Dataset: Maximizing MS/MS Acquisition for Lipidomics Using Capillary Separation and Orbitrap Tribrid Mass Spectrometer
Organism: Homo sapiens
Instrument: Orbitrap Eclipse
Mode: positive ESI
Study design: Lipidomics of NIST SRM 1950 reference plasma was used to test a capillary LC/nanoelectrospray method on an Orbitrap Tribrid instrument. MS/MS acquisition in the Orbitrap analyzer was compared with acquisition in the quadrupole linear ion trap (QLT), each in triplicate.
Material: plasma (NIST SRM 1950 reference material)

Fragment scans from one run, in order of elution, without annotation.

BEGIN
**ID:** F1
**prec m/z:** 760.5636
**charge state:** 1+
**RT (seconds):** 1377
86.0962: 6.4
146.9816: 3.1
184.0732: 100.0
185.0765: 33.1
186.0777: 33.9
187.0808: 8.2
577.5660: 9.0
END

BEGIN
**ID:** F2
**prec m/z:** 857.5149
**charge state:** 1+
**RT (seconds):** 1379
184.0730: 53.7
185.0760: 4.9
265.0070: 3.1
283.0190: 100.0
575.5033: 19.3
597.4866: 5.2
857.5159: 3.9
END

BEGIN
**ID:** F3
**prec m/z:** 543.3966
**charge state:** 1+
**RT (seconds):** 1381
69.0509: 3.4
184.0730: 4.9
327.1977: 4.3
367.6589: 3.7
375.2083: 10.7
431.2707: 100.0
487.3332: 47.5
543.3892: 21.5
END

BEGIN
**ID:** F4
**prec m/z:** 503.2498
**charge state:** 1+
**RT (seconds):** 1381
86.0965: 3.9
121.0274: 3.7
149.0446: 5.0
252.9840: 8.6
254.9669: 4.4
254.9985: 24.5
268.9781: 26.3
270.9932: 20.2
281.0513: 4.4
299.0616: 6.8
321.0824: 4.9
323.0264: 3.5
325.0386: 3.6
335.0611: 5.3
337.0316: 3.5
337.0768: 100.0
339.0924: 20.2
353.0723: 19.4
403.1613: 7.2
419.1552: 88.1
421.1714: 34.9
437.1652: 3.3
485.2372: 6.0
503.2489: 39.2
END

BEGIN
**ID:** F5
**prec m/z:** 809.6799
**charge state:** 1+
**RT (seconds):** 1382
86.0962: 5.5
184.0732: 100.0
185.0765: 24.3
186.0778: 10.4
END

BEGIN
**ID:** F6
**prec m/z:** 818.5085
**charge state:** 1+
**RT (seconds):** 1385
86.0962: 12.7
162.9555: 15.5
184.0731: 100.0
635.4462: 3.3
759.4416: 8.2
END

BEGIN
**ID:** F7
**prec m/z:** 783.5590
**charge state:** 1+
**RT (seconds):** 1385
86.0963: 4.6
184.0734: 100.0
185.0766: 33.6
186.0777: 23.9
END

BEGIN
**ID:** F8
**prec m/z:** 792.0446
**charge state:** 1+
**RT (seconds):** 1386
86.0960: 10.5
146.9818: 9.9
184.0726: 100.0
185.0745: 5.3
214.9239: 3.6
588.7999: 3.9
619.4725: 12.4
620.4752: 8.4
716.0634: 4.2
END

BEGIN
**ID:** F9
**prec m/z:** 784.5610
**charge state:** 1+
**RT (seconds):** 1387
86.0962: 5.8
184.0732: 100.0
185.0765: 34.5
186.0776: 34.8
187.0806: 8.1
END

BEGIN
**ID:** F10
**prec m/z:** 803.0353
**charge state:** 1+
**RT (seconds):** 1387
86.0959: 22.5
146.9811: 54.6
184.0738: 4.3
282.2497: 3.5
313.2720: 5.3
314.2761: 3.3
598.4912: 11.2
619.4688: 25.6
620.4722: 100.0
743.4655: 4.9
744.4661: 20.1
END

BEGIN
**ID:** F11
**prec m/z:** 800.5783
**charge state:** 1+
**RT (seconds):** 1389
86.0961: 18.4
146.9813: 43.9
313.2733: 7.4
487.2217: 4.0
597.4875: 9.0
619.4693: 100.0
743.4612: 20.3
END

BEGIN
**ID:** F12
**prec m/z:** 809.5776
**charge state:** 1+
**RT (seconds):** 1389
86.0961: 4.7
184.0732: 100.0
185.0764: 27.0
186.0776: 17.0
END

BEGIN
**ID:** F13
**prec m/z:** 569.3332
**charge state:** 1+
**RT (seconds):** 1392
238.9685: 4.6
240.9829: 13.5
254.9621: 23.3
254.9969: 6.6
256.9778: 13.1
268.9785: 4.4
307.0662: 3.5
321.0464: 4.2
323.0612: 70.7
325.0773: 7.0
337.0391: 8.9
337.0774: 11.3
339.0560: 21.6
369.3555: 6.9
389.1450: 5.8
405.1391: 100.0
407.1546: 18.1
419.1548: 9.2
421.1335: 8.9
457.2863: 13.8
487.2174: 47.0
489.2328: 16.6
505.2258: 3.1
513.3480: 40.4
END

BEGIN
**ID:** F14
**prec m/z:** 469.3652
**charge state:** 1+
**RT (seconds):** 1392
82.0809: 4.3
102.1272: 11.2
166.1624: 4.0
172.0797: 4.6
319.0967: 4.3
469.3631: 100.0
END

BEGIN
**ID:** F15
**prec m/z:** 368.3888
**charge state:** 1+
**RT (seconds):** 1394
57.0700: 4.4
73.0469: 7.6
91.0572: 6.8
130.1590: 9.4
131.1622: 3.8
149.0447: 100.0
167.0553: 62.5
225.0426: 5.2
281.0512: 14.2
299.0614: 31.1
327.0787: 6.3
END

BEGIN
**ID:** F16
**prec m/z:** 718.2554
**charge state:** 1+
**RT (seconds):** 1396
146.9812: 19.9
184.0726: 53.4
185.0754: 5.1
258.2422: 73.0
259.2455: 100.0
573.4935: 4.4
595.4685: 14.3
END

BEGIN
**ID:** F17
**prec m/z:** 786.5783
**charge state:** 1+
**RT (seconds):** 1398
86.0962: 5.1
184.0732: 100.0
185.0765: 39.7
186.0776: 40.1
187.0807: 8.1
END

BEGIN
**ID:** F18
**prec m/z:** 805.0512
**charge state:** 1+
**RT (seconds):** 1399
81.0698: 4.6
86.0963: 26.7
95.0856: 4.5
109.1014: 3.4
114.1468: 3.3
146.9816: 100.0
147.9850: 8.0
184.0735: 10.3
472.8431: 3.2
599.5048: 5.3
600.5070: 23.4
619.4702: 3.1
621.4857: 18.9
622.4893: 69.9
746.4806: 16.3
END

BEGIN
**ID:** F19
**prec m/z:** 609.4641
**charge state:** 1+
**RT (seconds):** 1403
83.0849: 3.6
97.1012: 4.7
104.1066: 4.2
123.1166: 3.9
159.0204: 34.0
184.0734: 4.2
211.2374: 3.2
215.0831: 100.0
232.9269: 3.1
233.0909: 3.6
269.7630: 3.7
271.1461: 17.8
291.8179: 3.6
END

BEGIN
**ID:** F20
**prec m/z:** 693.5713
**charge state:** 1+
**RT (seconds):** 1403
178.1261: 3.8
184.0728: 100.0
185.0759: 37.4
186.0772: 43.0
187.0805: 10.1
279.9430: 3.2
544.6182: 3.4
END

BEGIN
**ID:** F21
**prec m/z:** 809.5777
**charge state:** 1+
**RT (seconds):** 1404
86.0962: 5.1
184.0731: 100.0
185.0765: 26.0
186.0777: 17.7
END

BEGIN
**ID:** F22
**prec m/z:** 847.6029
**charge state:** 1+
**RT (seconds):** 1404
86.0960: 4.7
95.0850: 5.3
108.8740: 3.8
138.0370: 3.7
146.9810: 4.8
184.0730: 29.8
184.9709: 3.4
185.0757: 3.8
185.7907: 4.5
225.2227: 4.4
256.9392: 3.6
264.2677: 5.0
271.2915: 3.7
371.3920: 3.3
409.0000: 4.1
569.5412: 100.0
571.8147: 4.4
595.4670: 6.7
761.7888: 3.9
END

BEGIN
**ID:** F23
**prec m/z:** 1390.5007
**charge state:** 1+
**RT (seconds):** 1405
142.8403: 81.2
268.2174: 94.2
902.3217: 100.0
1164.8752: 100.0
END

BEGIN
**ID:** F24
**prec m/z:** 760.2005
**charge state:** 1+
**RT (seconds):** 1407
73.0468: 13.0
86.0964: 3.8
91.0572: 5.5
149.0448: 4.4
167.0540: 3.0
184.0730: 66.3
185.0762: 6.6
186.0773: 9.8
223.0635: 20.0
225.0425: 7.1
268.9790: 6.0
281.0514: 10.7
285.0094: 27.8
297.0830: 3.2
299.0613: 30.5
341.0170: 8.7
355.0695: 100.0
359.0281: 31.1
371.1005: 15.6
429.0890: 16.3
END

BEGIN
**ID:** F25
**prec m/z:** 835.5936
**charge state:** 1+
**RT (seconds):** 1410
86.0962: 6.2
184.0731: 100.0
185.0764: 24.5
186.0777: 15.5
575.5063: 9.6
END

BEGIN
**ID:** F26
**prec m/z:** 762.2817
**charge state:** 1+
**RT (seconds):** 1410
73.0468: 23.0
91.0574: 7.9
184.0732: 100.0
185.0765: 6.1
223.0637: 16.8
224.0635: 7.4
225.0419: 7.6
281.0498: 8.6
285.0094: 17.4
286.0105: 7.5
286.2742: 6.0
287.0073: 6.8
299.0624: 26.3
300.0598: 7.0
301.0587: 11.5
343.0169: 9.3
355.0703: 58.2
356.0704: 33.2
357.0685: 64.6
359.0278: 13.2
360.0291: 10.6
361.0264: 16.2
371.1037: 10.6
372.1086: 7.3
373.0974: 10.4
389.0025: 19.5
431.0880: 14.9
477.0139: 15.7
492.2813: 5.5
495.0251: 16.7
END

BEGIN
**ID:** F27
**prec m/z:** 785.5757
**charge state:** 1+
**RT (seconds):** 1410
86.0962: 4.4
184.0732: 100.0
185.0765: 34.3
186.0777: 25.7
END

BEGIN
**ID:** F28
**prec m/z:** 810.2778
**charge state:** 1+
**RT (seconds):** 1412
86.0963: 5.8
146.9813: 3.8
184.0731: 100.0
185.0766: 7.3
186.0777: 8.0
627.5034: 4.7
810.2812: 50.0
END

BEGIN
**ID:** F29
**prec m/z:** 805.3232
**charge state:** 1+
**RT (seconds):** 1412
81.0698: 4.3
86.0963: 27.7
87.0996: 3.8
95.0854: 3.6
146.9815: 89.8
147.9850: 5.2
184.0730: 41.5
185.0765: 5.3
292.2631: 9.4
310.2739: 7.3
599.5035: 3.9
600.5057: 24.1
621.4841: 14.3
622.4874: 100.0
746.4788: 26.1
END

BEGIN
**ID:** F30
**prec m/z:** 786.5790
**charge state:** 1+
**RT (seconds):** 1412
86.0963: 4.4
184.0731: 100.0
185.0764: 12.7
186.0776: 13.2
187.0804: 3.2
END
